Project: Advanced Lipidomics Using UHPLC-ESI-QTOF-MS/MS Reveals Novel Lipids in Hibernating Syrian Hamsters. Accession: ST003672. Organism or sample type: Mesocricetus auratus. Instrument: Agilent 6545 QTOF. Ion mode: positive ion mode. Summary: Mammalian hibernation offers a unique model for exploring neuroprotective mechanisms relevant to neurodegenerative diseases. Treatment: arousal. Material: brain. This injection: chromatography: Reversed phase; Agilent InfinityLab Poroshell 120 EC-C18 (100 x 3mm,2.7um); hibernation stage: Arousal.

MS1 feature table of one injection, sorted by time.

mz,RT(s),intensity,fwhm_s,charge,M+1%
382.281,290,4.7e2,22,-,-
596.509,291,1.1e3,45,-,-
236.970,291,5.7e2,30,-,-
1232.095,291,4.8e2,4,-,-
441.404,292,6.1e2,25,-,-
548.503,292,5.0e2,35,-,-
488.394,293,1.1e3,39,1,45
152.143,293,7.8e2,52,-,-
1211.090,293,6.4e2,5,-,-
792.574,293,4.8e2,6,-,-
652.411,295,5.9e2,268,-,-
290.284,295,5.4e2,30,-,-
967.274,295,4.9e2,6,-,-
616.470,295,4.7e2,20,-,-
552.483,296,1.2e3,49,1,50
421.328,296,5.8e2,70,-,-
214.982,296,5.5e2,67,-,-
940.969,297,5.5e2,5,-,-
849.505,297,5.1e2,6,1,61
477.368,298,3.2e3,46,1,34
238.144,298,5.3e2,31,-,-
396.394,299,2.2e3,5,1,34
461.431,299,9.3e2,52,-,-
360.324,299,8.8e2,5,-,-
1086.046,300,1.9e3,6,2,93
1108.030,300,1.7e3,5,2,107
1097.038,300,1.5e3,5,2,85
1119.018,300,1.3e3,5,2,119
1130.009,300,9.3e2,5,2,124
126.127,300,5.5e2,21,-,-
465.434,300,5.2e2,45,-,-
241.003,301,1.7e3,297,-,-
420.319,301,1.4e3,33,-,-
616.463,301,5.6e2,31,-,-
226.989,301,5.5e2,38,-,-
508.457,302,1.3e3,43,-,-
1140.997,302,8.8e2,7,2,127
441.297,302,8.5e2,28,-,-
270.315,302,7.0e2,70,-,-
457.408,302,4.9e2,128,-,-
421.360,302,4.8e2,30,-,-
1119.997,303,3.2e3,5,2,100
1213.968,303,8.5e2,6,2,154
1131.990,303,8.3e2,5,-,-
1056.033,303,8.0e2,4,2,93
1472.844,303,7.3e2,5,1,87
211.144,303,5.0e2,18,-,-
1127.986,303,4.9e2,4,-,-
1131.489,304,1.4e3,5,-,-
1494.827,304,1.3e3,5,1,66
202.216,304,6.9e2,321,-,-
334.222,304,4.7e2,48,-,-
314.283,305,5.9e2,9,-,-
520.483,305,5.5e2,4,-,-
148.954,306,1.2e3,171,-,-
529.421,306,6.9e2,42,-,-
264.964,306,5.1e2,25,-,-
184.073,306,4.8e2,45,-,-
409.328,307,2.1e3,4,-,-
464.431,307,1.4e3,45,-,-
968.275,307,9.6e2,4,1,78
967.276,307,9.2e2,5,-,-
420.404,307,9.2e2,52,-,-
425.305,307,8.2e2,6,-,-
433.331,307,6.9e2,34,-,-
792.574,307,6.7e2,14,-,-
926.249,307,6.3e2,4,-,-
491.384,309,7.6e2,29,-,-
131.006,309,4.9e2,27,-,-
762.179,310,9.7e2,7,1,62
582.206,311,9.3e2,4,1,51
241.040,311,7.2e2,71,-,-
776.576,312,1.1e3,15,1,51
152.107,313,9.1e2,66,-,-
114.067,314,6.6e2,8,-,-
319.283,314,5.8e2,139,-,-
185.013,314,5.3e2,41,-,-
179.035,314,5.2e2,17,-,-
178.125,315,1.2e3,70,-,-
198.993,316,1.1e3,220,-,-
172.097,318,5.2e2,73,-,-
475.426,318,5.1e2,5,-,-
109.101,319,4.6e2,36,-,-
248.899,320,4.7e2,90,-,-
880.512,321,1.9e3,12,1,56
902.493,321,6.3e2,10,-,-
211.143,321,4.7e2,22,-,-
774.563,322,6.4e2,25,-,-
667.176,322,5.8e2,4,-,-
973.470,323,7.6e2,4,2,84
520.483,323,4.9e2,4,-,-
941.001,323,4.8e2,4,-,-
167.963,323,4.7e2,21,-,-
951.491,324,6.6e2,5,-,-
962.479,324,5.3e2,9,2,140
273.185,325,5.2e2,79,-,-
984.458,326,5.5e2,8,2,159
371.228,326,5.0e2,26,-,-
449.395,326,4.7e2,67,-,-
639.566,326,4.7e2,18,-,-
919.493,327,2.2e3,9,2,89
930.485,327,1.8e3,11,2,94
534.498,327,1.8e3,5,-,-
597.488,327,7.2e2,6,1,62
366.139,327,6.5e2,7,-,-
1151.906,327,5.8e2,10,-,-
1004.459,327,5.7e2,5,-,-
1098.429,327,5.0e2,5,-,-
324.228,327,4.6e2,20,-,-
815.213,328,2.2e3,5,1,70
298.346,328,1.3e3,96,-,-
856.512,329,6.1e2,12,1,52
711.495,329,5.2e2,5,-,-
427.382,330,8.1e2,46,-,-
421.359,330,6.7e2,27,-,-
269.034,330,5.7e2,134,-,-
385.302,330,4.8e2,16,-,-
228.195,331,6.7e2,24,-,-
154.141,331,6.4e2,171,-,-
170.118,331,5.0e2,7,-,-
1203.732,332,3.3e3,5,1,75
1057.429,332,1.4e3,10,2,95
728.601,332,1.2e3,6,-,-
274.092,332,7.1e2,7,-,-
371.101,332,6.6e2,10,-,-
1163.739,332,5.2e2,6,-,-
985.940,332,5.2e2,6,-,-
1151.403,332,4.9e2,10,1,109
521.336,332,4.7e2,22,-,-
963.458,333,3.5e3,11,2,99
974.449,333,1.7e3,11,2,114
727.208,333,1.1e3,8,1,74
1046.438,333,8.4e2,8,2,101
292.103,333,6.4e2,7,-,-
1384.830,333,5.3e2,4,1,78
469.435,333,4.7e2,46,-,-
507.404,334,4.8e2,34,-,-
448.350,335,1.3e3,36,-,-
178.132,335,6.5e2,15,-,-
242.977,335,6.3e2,31,-,-
122.054,335,6.1e2,95,-,-
324.228,335,4.7e2,30,-,-
700.569,336,6.3e2,5,-,-
510.433,336,5.9e2,6,-,-
509.430,337,8.8e2,12,-,-
603.508,337,6.2e2,32,-,-
213.158,337,5.4e2,8,-,-
493.416,337,4.9e2,49,-,-
447.347,338,3.3e3,46,-,-
246.927,338,5.7e2,52,-,-
186.912,338,5.5e2,173,-,-
306.306,338,4.6e2,18,-,-
440.410,339,8.0e2,11,-,-
103.955,339,7.0e2,28,-,-
626.215,339,6.7e2,6,-,-
337.146,339,5.5e2,146,-,-
252.123,339,5.2e2,75,-,-
441.409,339,5.0e2,9,-,-
506.400,340,1.9e3,43,-,-
508.483,340,7.7e2,5,-,-
469.328,340,7.4e2,43,-,-
623.503,340,7.2e2,6,1,52
382.280,340,5.1e2,45,-,-
352.975,340,4.9e2,55,-,-
226.183,340,4.7e2,18,-,-
204.123,340,4.6e2,71,-,-
370.432,340,4.6e2,26,-,-
616.464,342,5.9e2,85,-,-
714.587,342,5.4e2,29,-,-
402.233,342,4.6e2,80,-,-
170.998,343,7.4e2,93,-,-
347.315,343,5.4e2,18,-,-
534.499,344,2.1e3,6,1,33
476.447,344,5.5e2,4,-,-
190.942,345,3.0e3,300,-,-
123.117,345,6.4e2,7,-,-
202.180,345,5.1e2,156,-,-
467.456,345,4.6e2,40,-,-
212.201,345,4.6e2,22,-,-
485.432,346,1.4e3,10,-,-
1100.061,347,9.5e2,7,2,99
726.587,347,9.4e2,5,1,42
1122.044,347,9.0e2,7,2,88
1144.027,347,7.4e2,7,2,70
1133.035,347,7.1e2,6,2,115
1111.054,347,6.9e2,5,2,122
1155.014,348,5.0e2,8,2,118
469.364,349,8.8e2,4,-,-
1042.293,349,7.1e2,5,1,91
1041.294,349,6.2e2,5,-,-
385.345,350,5.7e2,11,-,-
905.514,351,8.4e2,5,-,-
338.255,351,5.9e2,28,-,-
440.358,351,5.0e2,49,-,-
657.235,352,2.0e3,8,1,26
1101.040,352,1.9e3,6,2,117
1112.032,352,1.5e3,7,2,93
623.503,352,1.4e3,6,1,45
1134.012,352,1.0e3,6,2,117
530.441,352,7.8e2,6,-,-
883.532,352,7.5e2,6,1,47
1145.505,352,5.4e2,5,-,-
1079.057,353,2.1e3,7,2,120
1090.047,353,1.6e3,6,2,109
1123.021,353,1.5e3,6,2,99
256.176,353,4.6e2,6,-,-
836.198,354,7.4e2,5,1,75
210.112,354,6.0e2,19,-,-
179.035,354,5.4e2,38,-,-
878.226,354,5.1e2,4,-,-
877.226,354,4.7e2,5,-,-
178.124,355,1.1e3,10,-,-
416.372,355,5.6e2,27,-,-
675.543,356,2.1e3,7,1,50
612.556,357,1.4e3,24,1,42
157.140,359,7.3e2,16,-,-
461.362,359,5.2e2,40,-,-
649.519,359,5.0e2,5,-,-
131.006,359,4.5e2,24,-,-
251.185,361,6.0e2,86,-,-
678.504,361,5.3e2,5,1,57
876.558,362,1.4e3,5,1,50
1091.443,362,7.5e2,6,1,71
985.497,362,7.4e2,5,-,-
190.126,362,5.4e2,27,-,-
342.266,362,5.1e2,35,-,-
903.497,363,3.0e3,6,1,64
623.503,363,1.1e3,8,-,-
562.567,363,8.3e2,26,-,-
812.542,363,7.2e2,7,1,55
131.162,363,7.2e2,45,-,-
389.258,363,6.8e2,56,-,-
945.483,363,5.3e2,5,-,-
517.428,364,7.1e2,41,-,-
795.517,364,5.8e2,5,-,-
817.498,364,5.2e2,5,-,-
566.524,365,8.4e2,8,1,48
301.221,365,4.9e2,27,-,-
656.225,366,2.6e3,6,1,52
549.488,366,8.7e2,7,-,-
697.252,366,8.6e2,5,-,-
698.253,366,6.6e2,4,-,-
467.419,367,5.8e2,5,-,-
160.973,367,5.6e2,126,-,-
358.207,367,5.3e2,31,-,-
242.976,367,5.1e2,11,-,-
778.540,367,5.0e2,6,-,-
1251.837,368,6.2e2,5,1,60
498.401,368,5.6e2,39,-,-
1210.812,368,5.6e2,4,-,-
516.425,369,1.7e3,32,-,-
701.559,369,1.3e3,9,-,-
1117.458,369,6.8e2,6,1,68
951.493,369,5.4e2,10,-,-
929.512,370,3.3e3,7,1,52
557.449,370,2.0e3,27,1,33
902.575,370,1.9e3,7,1,54
1011.515,370,7.0e2,5,1,49
821.533,370,6.1e2,7,-,-
437.355,370,5.8e2,14,-,-
971.500,370,5.4e2,5,-,-
238.144,370,4.6e2,41,-,-
649.518,371,1.1e3,7,-,-
838.558,371,9.3e2,9,-,-
566.428,371,6.0e2,93,-,-
900.550,371,5.6e2,5,3,256
843.515,371,5.1e2,6,-,-
479.404,371,4.7e2,35,-,-
605.455,372,3.2e3,23,1,37
1590.845,372,1.1e3,6,1,95
704.522,372,9.4e2,15,1,59
395.305,372,8.9e2,26,-,-
1181.750,372,8.8e2,7,1,70
565.433,372,7.6e2,27,-,-
493.434,372,7.4e2,7,1,52
806.917,372,6.1e2,6,-,-
921.887,372,5.3e2,5,-,-
521.384,372,4.9e2,19,-,-
333.299,372,4.5e2,95,-,-
1568.864,373,3.3e3,6,1,71
1546.882,373,3.3e3,6,1,73
409.320,373,9.9e2,9,-,-
901.394,373,9.8e2,7,2,73
366.140,373,5.4e2,6,-,-
994.865,373,4.9e2,7,-,-
427.389,373,4.8e2,6,-,-
575.503,374,1.2e3,10,1,50
569.384,374,9.2e2,22,-,-
572.448,374,7.6e2,6,-,-
889.900,374,7.3e2,8,2,95
554.394,374,5.9e2,13,-,-
741.195,374,5.3e2,4,-,-
465.387,374,4.6e2,8,-,-
531.408,375,3.5e3,28,1,33
793.499,375,1.6e3,6,1,58
788.543,375,1.5e3,6,1,50
771.516,375,1.2e3,6,1,56
815.480,375,1.0e3,5,1,55
830.494,375,7.7e2,21,1,80
414.372,375,5.5e2,57,-,-
149.100,375,5.5e2,100,-,-
808.512,376,3.3e3,15,1,48
906.524,376,1.0e3,15,-,-
852.475,376,6.4e2,14,-,-
465.331,376,4.8e2,43,-,-
641.545,376,4.6e2,52,-,-
884.543,377,2.8e3,14,-,-
371.228,378,5.1e2,41,-,-
858.505,379,2.4e3,7,1,55
889.232,379,1.6e3,6,1,76
135.044,379,6.4e2,43,-,-
242.977,379,6.1e2,41,-,-
119.049,379,5.2e2,8,-,-
222.149,379,5.2e2,30,-,-
880.488,380,1.2e3,8,1,55
553.389,380,1.1e3,31,-,-
878.491,380,8.7e2,20,-,-
900.472,380,5.8e2,24,1,57
433.284,380,5.8e2,106,-,-
248.899,380,4.7e2,60,-,-
466.370,381,5.5e2,49,-,-
564.429,382,1.8e3,27,-,-
856.507,382,1.5e3,20,1,58
754.538,382,5.6e2,8,-,-
625.519,383,3.0e3,8,1,50
819.513,383,1.4e3,7,1,44
814.559,383,1.3e3,7,1,55
797.532,383,1.2e3,7,1,47
876.550,383,9.6e2,6,1,44
841.496,383,7.9e2,7,1,60
912.621,383,7.1e2,5,-,-
879.494,383,5.8e2,16,-,-
626.570,383,4.8e2,21,-,-
744.598,384,3.7e3,7,1,47
726.588,384,2.8e3,6,1,55
766.580,384,2.4e3,6,1,51
868.519,384,1.6e3,6,1,58
127.073,384,5.0e2,10,-,-
700.555,384,4.8e2,34,-,-
494.566,385,2.7e3,22,-,-
933.509,385,7.4e2,11,2,114
132.138,385,4.9e2,51,-,-
955.491,386,1.3e3,14,-,-
966.483,386,1.2e3,14,2,102
977.473,386,9.5e2,15,2,112
944.500,386,7.0e2,11,2,87
806.491,386,5.6e2,20,1,64
493.420,386,5.0e2,10,-,-
138.128,387,2.2e3,188,-,-
721.585,387,1.8e3,7,1,45
699.551,387,6.9e2,27,-,-
165.965,387,5.9e2,55,-,-
762.506,388,3.2e3,6,1,45
784.509,388,2.0e3,14,1,46
801.226,388,2.0e3,9,1,77
495.569,388,1.1e3,22,1,30
180.126,388,4.9e2,46,-,-
227.024,388,4.8e2,36,-,-
945.503,388,4.7e2,5,-,-
270.971,388,4.7e2,56,-,-
273.185,389,5.4e2,71,-,-
171.138,389,4.7e2,14,-,-
185.014,390,5.2e2,54,-,-
131.006,390,5.0e2,53,-,-
752.521,391,8.0e2,6,-,-
144.102,391,4.9e2,20,-,-
465.388,391,4.8e2,10,-,-
730.538,392,2.7e3,20,1,38
601.519,392,1.4e3,9,1,39
955.993,392,1.2e3,15,2,61
1231.765,392,7.6e2,7,1,75
110.084,392,6.7e2,10,-,-
338.254,392,5.6e2,52,-,-
657.235,393,2.0e3,8,1,33
1209.781,393,8.7e2,8,1,51
978.477,393,6.1e2,15,-,-
857.500,393,5.4e2,6,-,-
795.513,393,4.8e2,5,-,-
211.143,394,5.7e2,80,-,-
484.384,394,4.6e2,62,-,-
105.029,396,1.5e3,237,-,-
178.125,396,1.0e3,42,-,-
334.223,396,4.6e2,74,-,-
739.525,397,3.5e3,6,1,43
698.499,397,8.0e2,6,1,49
832.508,397,6.8e2,20,-,-
613.518,397,6.7e2,9,-,-
760.512,397,6.0e2,17,1,58
852.526,398,2.2e3,7,1,61
810.526,398,2.0e3,21,1,56
934.527,398,7.3e2,8,-,-
264.964,398,5.9e2,53,-,-
1040.470,398,4.8e2,6,-,-
808.561,399,2.3e3,7,1,45
710.592,399,1.9e3,6,1,44
210.196,399,5.9e2,86,-,-
854.491,399,5.2e2,15,-,-
226.987,399,4.7e2,33,-,-
804.553,400,1.6e3,8,1,54
190.125,400,5.8e2,50,-,-
